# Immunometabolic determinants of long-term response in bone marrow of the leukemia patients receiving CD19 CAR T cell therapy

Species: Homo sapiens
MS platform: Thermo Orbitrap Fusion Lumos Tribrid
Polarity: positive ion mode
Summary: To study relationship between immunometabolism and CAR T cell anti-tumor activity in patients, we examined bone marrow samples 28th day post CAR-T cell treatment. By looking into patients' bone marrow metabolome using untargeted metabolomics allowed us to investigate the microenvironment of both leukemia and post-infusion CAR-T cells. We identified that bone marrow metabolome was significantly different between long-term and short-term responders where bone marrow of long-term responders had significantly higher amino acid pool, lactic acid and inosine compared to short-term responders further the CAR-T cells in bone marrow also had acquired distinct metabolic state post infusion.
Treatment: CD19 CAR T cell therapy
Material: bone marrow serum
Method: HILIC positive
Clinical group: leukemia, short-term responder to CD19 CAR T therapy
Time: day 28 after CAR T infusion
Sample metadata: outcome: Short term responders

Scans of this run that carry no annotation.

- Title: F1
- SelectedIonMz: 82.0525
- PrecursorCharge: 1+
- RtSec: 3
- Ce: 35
|peak_mz|Int. %|
|---|---|
|41.038|100|
|50.725|86|
|59.385|78|
|47.412|65|
|56.909|63|
|47.137|61|
|71.473|61|
|70.252|59|
|59.387|59|
|64.491|58|

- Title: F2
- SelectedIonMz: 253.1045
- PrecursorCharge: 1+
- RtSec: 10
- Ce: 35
|peak_mz|Int. %|
|---|---|
|146.966|100|
|253.104|68|
|128.956|63|
|127.956|57|
|188.977|56|
|145.966|56|
|206.988|43|
|164.977|34|
|86.945|33|
|187.977|24|
|163.977|23|
|85.945|21|
|211.993|15|
|238.081|14|
|230.004|14|
|205.987|13|
|129.963|9|
|44.021|8|
|45.033|7|
|169.983|7|
|250.251|6|
|58.047|6|
|221.003|5|
|53.019|5|
|50.995|5|
|81.882|5|

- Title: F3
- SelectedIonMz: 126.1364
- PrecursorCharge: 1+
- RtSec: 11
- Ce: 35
|peak_mz|Int. %|
|---|---|
|69.044|100|
|62.089|90|
|57.070|59|
|41.038|58|
|42.034|56|
|69.033|52|
|110.079|40|
|53.038|39|
|70.048|33|
|81.044|29|
|71.962|28|

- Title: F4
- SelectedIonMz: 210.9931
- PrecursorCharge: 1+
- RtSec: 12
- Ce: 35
|peak_mz|Int. %|
|---|---|
|95.085|100|
|67.054|99|
|55.054|94|
|81.070|85|
|43.018|80|
|93.070|43|
|79.054|39|
|109.101|37|
|69.070|35|
|61.978|30|
|135.063|30|

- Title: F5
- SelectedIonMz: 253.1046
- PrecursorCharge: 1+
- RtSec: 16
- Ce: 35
|peak_mz|Int. %|
|---|---|
|146.966|100|
|145.966|80|
|253.104|65|
|188.978|58|
|128.956|54|
|206.988|52|
|127.956|41|
|86.945|28|
|187.977|27|
|164.977|26|
|205.987|23|
|85.945|22|
|163.977|21|
|238.081|17|
|211.994|14|
|230.005|12|
|44.021|10|
|111.953|7|
|169.983|6|
|231.009|6|
|75.924|5|
|171.866|5|

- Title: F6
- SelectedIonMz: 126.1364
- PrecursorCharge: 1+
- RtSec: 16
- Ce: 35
|peak_mz|Int. %|
|---|---|
|69.044|100|
|42.034|83|
|70.048|78|
|62.088|73|
|69.033|62|
|41.038|58|
|80.049|45|
|110.079|44|
|111.087|37|
|61.092|35|
|57.070|28|
|95.003|26|

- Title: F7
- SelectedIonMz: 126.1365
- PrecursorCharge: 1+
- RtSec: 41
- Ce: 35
|peak_mz|Int. %|
|---|---|
|62.088|100|
|70.048|96|
|69.044|85|
|41.038|66|
|42.034|60|
|58.073|53|
|110.079|51|
|69.033|38|
|57.070|31|
|55.054|30|
|70.042|30|
|111.087|30|
|61.092|29|

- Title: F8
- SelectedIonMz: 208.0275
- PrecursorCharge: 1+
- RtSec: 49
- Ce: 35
|peak_mz|Int. %|
|---|---|
|81.070|100|
|95.085|75|
|83.060|58|
|192.138|56|
|43.018|54|
|93.070|53|
|67.054|53|
|52.930|48|
|61.924|44|
|125.120|38|

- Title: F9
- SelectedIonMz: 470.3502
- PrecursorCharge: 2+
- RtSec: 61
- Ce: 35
|peak_mz|Int. %|
|---|---|
|89.059|100|
|103.075|48|
|159.138|47|
|389.341|40|
|133.085|33|
|101.059|31|
|147.101|27|
|145.122|21|
|101.096|18|
|203.164|18|
|435.347|18|
|115.111|17|
|87.044|16|
|417.336|16|
|191.127|16|
|173.153|15|
|205.143|13|
|131.106|13|
|87.080|12|
|217.179|11|
|83.085|11|
|117.091|10|
|453.343|10|
|161.117|9|
|416.360|8|
|177.112|7|
|434.370|7|
|189.148|6|

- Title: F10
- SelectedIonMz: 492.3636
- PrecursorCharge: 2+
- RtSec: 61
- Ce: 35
|peak_mz|Int. %|
|---|---|
|89.059|100|
|103.075|43|
|159.138|42|
|133.086|40|
|147.101|26|
|145.122|23|
|203.164|16|
|191.128|16|
|101.059|15|
|87.044|14|
|101.096|13|
|205.143|12|
|115.111|12|
|131.106|11|
|87.080|10|
|173.153|8|
|161.117|8|
|117.091|8|
|178.292|7|
|217.180|7|
|177.112|6|
|83.085|6|
|249.170|5|
|189.148|5|
|129.091|5|
|263.701|4|

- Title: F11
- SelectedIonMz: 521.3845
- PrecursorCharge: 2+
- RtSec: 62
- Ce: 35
|peak_mz|Int. %|
|---|---|
|503.409|100|
|89.059|83|
|485.397|41|
|103.075|41|
|159.137|38|
|133.085|35|
|467.387|34|
|147.101|24|
|81.070|20|
|145.122|18|
|101.059|18|
|87.044|17|
|95.085|17|
|391.356|15|
|83.085|15|
|178.285|14|
|97.101|14|
|101.096|13|
|109.101|13|
|191.127|13|
|205.143|12|
|87.080|11|
|115.111|11|
|203.164|10|
|121.101|9|
|405.371|9|
|371.293|9|
|123.116|9|

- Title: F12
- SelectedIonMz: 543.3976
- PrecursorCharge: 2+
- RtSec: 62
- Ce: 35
|peak_mz|Int. %|
|---|---|
|89.060|100|
|159.138|49|
|133.086|45|
|103.075|43|
|147.101|28|
|145.122|26|
|101.060|21|
|203.164|19|
|101.096|18|
|543.400|17|
|87.044|16|
|191.128|15|
|205.143|15|
|525.466|12|
|87.080|12|
|131.106|12|
|115.112|11|
|177.112|9|
|534.884|9|
|173.154|8|
|83.085|8|
|189.148|8|
|217.180|7|
|161.117|7|
|117.091|6|
|249.170|6|
|263.701|6|
|129.091|6|

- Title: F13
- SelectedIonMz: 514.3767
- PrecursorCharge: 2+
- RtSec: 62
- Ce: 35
|peak_mz|Int. %|
|---|---|
|89.059|100|
|133.085|42|
|103.075|41|
|159.138|39|
|147.101|27|
|145.122|23|
|101.059|20|
|191.127|18|
|87.044|17|
|101.096|15|
|131.106|14|
|203.164|14|
|205.143|12|
|177.112|11|
|115.111|10|
|87.080|10|
|173.153|9|
|117.091|8|
|161.117|7|
|83.085|7|
|189.148|6|
|217.180|6|
|178.292|5|
|505.860|5|
|235.153|5|
|263.701|4|
|129.091|4|
|249.169|4|

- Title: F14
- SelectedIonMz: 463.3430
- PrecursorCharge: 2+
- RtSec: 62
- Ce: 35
|peak_mz|Int. %|
|---|---|
|463.341|100|
|89.059|90|
|445.331|66|
|445.367|41|
|133.085|37|
|427.320|36|
|95.085|34|
|427.356|30|
|103.075|30|
|81.070|30|
|159.137|25|
|109.101|23|
|147.101|22|
|409.310|20|
|101.059|19|
|191.127|15|
|83.085|15|
|87.044|14|
|399.326|14|
|145.122|13|
|101.096|11|
|93.069|11|
|107.085|11|
|203.163|11|
|97.101|11|
|315.232|10|
|173.132|10|
|119.085|10|

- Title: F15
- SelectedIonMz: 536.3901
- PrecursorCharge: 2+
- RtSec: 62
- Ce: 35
|peak_mz|Int. %|
|---|---|
|89.059|100|
|133.085|36|
|159.137|33|
|103.075|30|
|147.101|21|
|145.122|20|
|87.044|17|
|101.059|16|
|203.164|16|
|191.127|14|
|101.096|13|
|177.112|11|
|501.392|11|
|178.291|11|
|536.397|10|
|131.106|9|
|205.143|9|
|83.085|8|
|87.080|8|
|115.111|8|
|189.148|7|
|518.390|7|
|117.091|6|
|249.169|6|
|217.179|5|
|527.875|5|
|500.381|5|
|129.090|5|

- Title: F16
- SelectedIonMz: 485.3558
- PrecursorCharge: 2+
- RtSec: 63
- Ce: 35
|peak_mz|Int. %|
|---|---|
|89.059|100|
|133.085|41|
|103.075|35|
|159.137|32|
|467.387|28|
|178.285|25|
|87.044|23|
|145.122|23|
|147.101|22|
|101.059|19|
|177.112|15|
|191.127|15|
|101.096|14|
|432.354|13|
|203.164|12|
|178.294|11|
|450.365|9|
|205.143|9|
|404.358|9|
|87.080|9|
|129.091|8|
|83.085|7|
|115.111|7|
|131.107|7|
|326.288|6|
|414.344|5|
|173.154|5|
|117.091|5|

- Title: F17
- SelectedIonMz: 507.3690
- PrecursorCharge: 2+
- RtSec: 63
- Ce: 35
|peak_mz|Int. %|
|---|---|
|89.059|100|
|133.085|41|
|159.137|28|
|103.075|28|
|145.122|22|
|147.101|20|
|87.044|17|
|178.288|15|
|101.059|15|
|191.127|14|
|101.096|13|
|203.163|13|
|177.112|12|
|131.106|10|
|507.366|10|
|498.855|8|
|205.143|8|
|87.080|8|
|117.091|6|
|115.111|6|
|83.085|6|
|189.148|6|
|489.357|5|
|161.117|5|
|235.154|5|
|129.090|5|

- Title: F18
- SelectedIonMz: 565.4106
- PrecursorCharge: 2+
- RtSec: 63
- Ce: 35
|peak_mz|Int. %|
|---|---|
|89.059|100|
|133.086|35|
|103.075|27|
|101.059|22|
|159.137|20|
|87.044|18|
|145.122|17|
|147.101|17|
|149.627|16|
|177.112|15|
|149.613|14|
|203.164|13|
|101.096|12|
|87.080|11|
|149.602|11|
|191.127|11|
|115.111|10|
|389.962|10|
|401.006|9|
|129.091|8|
|241.847|8|
|855.828|8|
|189.148|8|
|478.031|8|
|104.846|8|
|233.978|8|
|265.615|8|
|191.677|8|

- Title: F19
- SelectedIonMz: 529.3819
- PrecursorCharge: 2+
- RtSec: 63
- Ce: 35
|peak_mz|Int. %|
|---|---|
|89.059|100|
|133.085|47|
|178.292|30|
|159.138|26|
|103.075|25|
|147.101|24|
|145.122|22|
|87.044|18|
|191.127|14|
|178.282|13|
|177.111|13|
|131.106|12|
|101.059|12|
|189.148|10|
|101.096|9|
|203.163|9|
|205.143|6|
|161.117|6|
|103.688|5|
|83.085|5|
|316.420|5|
|308.341|5|
|434.825|5|
|240.597|5|
|340.948|4|
|516.002|4|
|288.268|4|
|170.153|4|

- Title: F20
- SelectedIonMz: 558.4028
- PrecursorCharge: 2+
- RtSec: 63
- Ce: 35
|peak_mz|Int. %|
|---|---|
|178.289|100|
|89.059|61|
|133.086|24|
|87.044|20|
|147.101|19|
|101.059|18|
|177.112|17|
|103.075|17|
|756.021|12|
|145.122|12|
|301.192|12|
|129.091|11|
|191.127|11|
|295.373|11|
|656.562|10|
|166.640|10|
|401.786|10|
|110.561|10|
|544.482|10|
|1020.552|10|
|320.288|10|
|225.420|10|
|85.613|10|
|97.100|10|
|93.410|10|
|103.112|9|
|118.022|9|
|138.604|9|

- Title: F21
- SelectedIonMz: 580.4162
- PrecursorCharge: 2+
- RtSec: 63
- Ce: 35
|peak_mz|Int. %|
|---|---|
|178.290|100|
|89.059|51|
|267.355|31|
|446.944|30|
|133.086|29|
|1031.202|29|
|673.057|28|
|207.219|27|
|1095.419|26|
|234.174|26|
|897.693|25|
|283.105|24|
|160.278|24|
|186.029|23|
|176.058|22|
|128.812|20|
|221.896|20|
|149.145|20|
|165.712|20|
|135.220|19|
|103.075|18|
|129.204|18|
|97.484|16|
|117.090|16|
|112.653|15|
|109.242|15|
|112.694|15|
|92.392|14|

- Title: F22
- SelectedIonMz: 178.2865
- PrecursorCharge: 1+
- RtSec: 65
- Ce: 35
|peak_mz|Int. %|
|---|---|
|91.054|100|
|137.071|69|
|54.855|45|
|57.254|43|
|112.362|43|
|79.656|40|
|53.527|40|
|55.054|39|
|52.775|39|

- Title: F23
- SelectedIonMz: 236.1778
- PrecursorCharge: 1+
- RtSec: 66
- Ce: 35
|peak_mz|Int. %|
|---|---|
|86.096|100|
|87.099|48|

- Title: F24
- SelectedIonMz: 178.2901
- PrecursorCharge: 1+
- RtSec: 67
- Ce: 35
|peak_mz|Int. %|
|---|---|
|91.054|100|
|137.071|53|
|67.054|32|
|58.065|29|
|83.019|27|
|62.952|26|

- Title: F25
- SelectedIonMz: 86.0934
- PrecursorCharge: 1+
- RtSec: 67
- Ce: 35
|peak_mz|Int. %|
|---|---|
|86.096|100|
|58.065|43|

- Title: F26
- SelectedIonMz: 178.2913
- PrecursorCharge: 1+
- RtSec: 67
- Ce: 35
|peak_mz|Int. %|
|---|---|
|91.054|100|
|137.071|89|
|48.043|45|
|97.909|41|
|69.989|39|
|92.049|38|
|91.947|38|
|146.058|38|
|107.073|37|
|118.924|34|
|51.022|34|

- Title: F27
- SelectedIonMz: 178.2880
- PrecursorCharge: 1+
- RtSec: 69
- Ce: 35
|peak_mz|Int. %|
|---|---|
|137.071|100|
|45.033|66|
|71.990|60|
|91.054|60|
|55.054|49|
|65.038|49|
|70.059|44|
|48.950|40|

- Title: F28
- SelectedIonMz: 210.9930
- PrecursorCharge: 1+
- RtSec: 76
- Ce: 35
|peak_mz|Int. %|
|---|---|
|67.054|100|
|55.054|100|
|81.069|84|
|95.085|63|
|70.065|63|
|69.070|58|
|43.018|57|
|83.049|41|
|91.054|39|
|57.070|35|
|107.085|32|
|42.924|30|
|41.038|27|
|90.036|27|
|122.968|26|

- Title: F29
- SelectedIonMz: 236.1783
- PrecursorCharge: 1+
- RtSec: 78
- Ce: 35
|peak_mz|Int. %|
|---|---|
|86.096|100|
|87.099|55|
|58.065|5|

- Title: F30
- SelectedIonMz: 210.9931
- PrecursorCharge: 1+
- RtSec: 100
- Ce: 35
|peak_mz|Int. %|
|---|---|
|67.054|100|
|95.085|72|
|43.018|58|
|55.054|57|
|81.070|56|
|93.070|40|
|79.054|39|
|69.070|31|
|69.970|30|
|161.984|29|
|95.060|28|
|111.080|27|
|91.054|26|

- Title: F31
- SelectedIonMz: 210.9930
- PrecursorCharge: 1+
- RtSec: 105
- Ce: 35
|peak_mz|Int. %|
|---|---|
|95.085|100|
|55.054|93|
|43.018|87|
|67.054|69|
|81.070|68|
|69.070|53|
|199.066|49|
|93.069|41|
|83.085|39|
|86.945|35|
|146.967|34|
|79.054|34|
|109.065|34|
|145.985|34|
|109.101|33|
|57.070|32|
|143.872|29|

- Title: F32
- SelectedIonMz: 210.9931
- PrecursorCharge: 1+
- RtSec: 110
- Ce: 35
|peak_mz|Int. %|
|---|---|
|95.085|100|
|43.018|79|
|81.069|79|
|55.054|79|
|67.054|72|
|109.101|53|
|81.045|40|
|69.070|38|
|85.945|34|
|79.054|33|
|50.954|28|
|61.029|26|
|57.086|26|

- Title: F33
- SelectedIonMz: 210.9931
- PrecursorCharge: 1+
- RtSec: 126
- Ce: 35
|peak_mz|Int. %|
|---|---|
|67.054|100|
|81.070|100|
|95.085|98|
|55.054|97|
|43.018|53|
|81.044|51|
|93.070|50|
|69.070|49|
|109.101|41|
|91.054|38|
|98.102|33|
|209.056|32|
|43.054|31|
|57.026|30|
|112.971|30|
|185.168|30|
|50.026|28|
|193.153|27|
|52.944|26|
|57.004|26|

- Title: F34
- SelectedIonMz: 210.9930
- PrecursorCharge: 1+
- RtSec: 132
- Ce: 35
|peak_mz|Int. %|
|---|---|
|95.085|100|
|67.054|93|
|43.018|75|
|81.070|75|
|55.054|70|
|79.054|56|
|69.070|55|
|93.069|37|
|75.097|36|
|67.065|34|
|81.044|32|
|41.038|30|
|54.904|29|
|91.858|28|
|43.969|27|
|45.067|26|

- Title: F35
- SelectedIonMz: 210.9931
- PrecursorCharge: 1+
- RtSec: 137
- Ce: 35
|peak_mz|Int. %|
|---|---|
|95.085|100|
|81.070|97|
|67.054|89|
|55.054|88|
|69.070|62|
|43.018|51|
|109.101|43|
|41.038|37|
|86.945|35|
|91.054|34|
|79.054|33|
|164.978|30|
|43.953|29|
|43.904|28|
|82.052|28|

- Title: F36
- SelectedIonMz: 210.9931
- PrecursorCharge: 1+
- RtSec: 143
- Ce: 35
|peak_mz|Int. %|
|---|---|
|95.085|100|
|55.054|96|
|67.054|82|
|81.070|76|
|43.018|51|
|81.045|49|
|170.071|48|
|79.054|41|
|69.070|34|
|67.945|30|
|86.945|30|
|164.848|28|
|57.033|27|
|64.931|26|

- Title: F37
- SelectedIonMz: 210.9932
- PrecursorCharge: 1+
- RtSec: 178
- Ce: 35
|peak_mz|Int. %|
|---|---|
|81.070|100|
|55.054|83|
|95.085|74|
|81.044|66|
|67.054|58|
|43.018|54|
|153.069|49|
|62.926|45|
|87.033|44|
|54.938|43|
|41.038|43|
|95.132|43|
|129.006|43|
|108.916|42|
|45.931|37|

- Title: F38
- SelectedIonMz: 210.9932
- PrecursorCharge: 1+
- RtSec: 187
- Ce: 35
|peak_mz|Int. %|
|---|---|
|55.054|100|
|95.085|86|
|126.975|74|
|67.054|71|
|81.070|65|
|125.951|64|
|101.992|62|
|204.919|56|
|61.938|55|
|64.933|53|
|137.097|53|

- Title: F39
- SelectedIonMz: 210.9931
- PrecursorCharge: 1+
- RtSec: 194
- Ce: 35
|peak_mz|Int. %|
|---|---|
|55.054|100|
|81.070|95|
|67.054|89|
|49.021|71|
|48.003|69|
|49.023|65|
|57.052|64|
|124.082|63|
|107.846|56|

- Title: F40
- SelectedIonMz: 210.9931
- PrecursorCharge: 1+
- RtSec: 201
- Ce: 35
|peak_mz|Int. %|
|---|---|
|67.054|100|
|55.054|92|
|95.085|83|
|79.054|70|
|43.018|62|
|81.045|53|
|56.991|50|
|69.069|47|

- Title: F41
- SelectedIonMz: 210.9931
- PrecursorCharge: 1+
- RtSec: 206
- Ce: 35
|peak_mz|Int. %|
|---|---|
|81.070|100|
|95.085|100|
|67.054|88|
|43.018|84|
|41.038|53|
|91.054|53|
|48.987|49|
|200.074|46|
|152.978|46|
|150.030|44|
|70.881|42|

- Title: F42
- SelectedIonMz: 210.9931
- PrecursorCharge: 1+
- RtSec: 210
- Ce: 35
|peak_mz|Int. %|
|---|---|
|67.054|100|
|55.054|96|
|81.070|87|
|95.085|79|
|91.054|46|
|43.018|44|
|81.044|42|
|69.070|33|
|95.060|32|
|109.101|31|
|141.015|31|
|57.070|30|
|79.054|29|
|68.076|28|
|83.085|28|

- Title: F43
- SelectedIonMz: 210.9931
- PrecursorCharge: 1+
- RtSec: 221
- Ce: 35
|peak_mz|Int. %|
|---|---|
|95.085|100|
|43.018|91|
|81.070|79|
|55.054|67|
|57.070|52|
|69.070|50|
|67.054|49|
|93.069|43|
|91.054|42|
|126.078|36|
|83.085|29|
|66.880|28|
|91.109|27|

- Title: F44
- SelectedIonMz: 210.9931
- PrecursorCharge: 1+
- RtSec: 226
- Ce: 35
|peak_mz|Int. %|
|---|---|
|43.018|100|
|81.070|92|
|67.054|90|
|95.085|86|
|55.054|76|
|109.101|52|
|79.054|45|
|69.070|38|
|57.070|37|
|93.070|36|
|49.024|34|
|53.990|33|
|120.095|30|
|126.866|29|
|135.970|29|
|119.085|28|
|52.931|28|

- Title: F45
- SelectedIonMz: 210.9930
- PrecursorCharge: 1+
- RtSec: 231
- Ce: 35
|peak_mz|Int. %|
|---|---|
|95.085|100|
|81.070|92|
|55.054|85|
|43.018|69|
|67.054|61|
|81.045|56|
|69.070|49|
|85.945|40|
|57.041|39|
|79.054|38|
|115.004|38|
|77.874|37|
|109.075|37|
|140.960|35|
|82.052|34|
|44.929|31|

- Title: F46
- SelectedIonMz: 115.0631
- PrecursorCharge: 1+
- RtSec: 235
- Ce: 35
|peak_mz|Int. %|
|---|---|
|44.049|100|
|45.053|76|
|45.046|12|
|43.029|8|
|115.063|6|

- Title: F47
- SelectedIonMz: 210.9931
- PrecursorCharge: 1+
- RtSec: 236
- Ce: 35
|peak_mz|Int. %|
|---|---|
|55.054|100|
|95.085|57|
|67.054|56|
|81.070|51|
|43.018|47|
|193.133|36|
|81.044|35|
|69.070|34|
|93.070|31|
|41.039|29|

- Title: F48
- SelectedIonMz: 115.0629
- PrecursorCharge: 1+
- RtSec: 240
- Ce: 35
|peak_mz|Int. %|
|---|---|
|44.049|100|
|45.053|71|
|45.046|10|
|115.063|8|
|43.029|8|

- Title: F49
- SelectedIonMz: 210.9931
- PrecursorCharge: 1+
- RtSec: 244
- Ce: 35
|peak_mz|Int. %|
|---|---|
|55.054|100|
|95.060|79|
|67.054|62|
|95.085|58|
|109.101|57|
|128.969|56|
|43.018|53|
|126.940|53|
|91.054|50|

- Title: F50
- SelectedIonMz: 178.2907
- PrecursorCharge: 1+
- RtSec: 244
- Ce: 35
|peak_mz|Int. %|
|---|---|
|69.033|100|
|137.046|67|
|120.080|56|
|91.054|50|
|135.099|44|
|121.088|42|
|73.028|35|
|43.018|32|
|79.991|31|

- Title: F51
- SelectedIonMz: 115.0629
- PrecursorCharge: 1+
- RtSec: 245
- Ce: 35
|peak_mz|Int. %|
|---|---|
|44.049|100|
|45.053|71|
|45.046|13|
|43.029|10|
|115.063|9|
